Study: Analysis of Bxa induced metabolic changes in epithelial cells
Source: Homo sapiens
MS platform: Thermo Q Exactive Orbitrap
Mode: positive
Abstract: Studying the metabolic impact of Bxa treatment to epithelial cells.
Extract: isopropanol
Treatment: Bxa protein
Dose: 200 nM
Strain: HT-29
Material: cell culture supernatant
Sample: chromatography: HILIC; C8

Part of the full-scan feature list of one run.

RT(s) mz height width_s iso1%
346 138.091 1.9e4 6 -
347 344.122 2.1e4 6 -
347 288.298 4.7e4 4 19
347 426.082 2.3e4 13 21
348 84.044 1.6e5 12 -
348 276.232 2.0e4 5 -
348 122.096 2.0e5 2 -
349 124.087 8.6e4 3 -
349 174.014 1.3e5 8 -
349 368.426 9.0e4 4 27
349 316.310 3.1e4 10 -
349 557.414 2.2e4 3 53
349 196.170 1.8e5 17 -
349 288.280 7.9e4 5 -
349 280.091 6.5e4 4 11
349 302.269 2.5e4 35 -
349 297.040 1.8e4 11 -
350 316.334 2.6e4 1 -
350 258.109 2.0e5 4 10
350 383.958 1.8e4 13 -
350 274.973 2.0e4 7 -
351 122.096 2.1e5 5 -
351 158.027 1.2e5 4 -
351 260.165 2.5e4 7 -
351 388.255 8.3e4 6 19
351 340.394 2.4e4 3 27
351 72.072 2.4e4 13 -
351 72.073 1.9e4 14 -
351 225.139 1.8e4 5 -
352 174.014 1.3e5 7 6
352 280.191 7.4e4 12 18
352 366.267 6.6e4 12 19
352 140.082 3.2e4 4 -
353 540.317 5.5e4 4 30
353 494.812 5.4e4 2 -
353 324.955 2.6e4 12 -
353 536.823 2.0e4 2 -
353 236.165 1.8e5 3 11
353 331.304 1.7e5 6 -
353 258.279 5.7e4 4 18
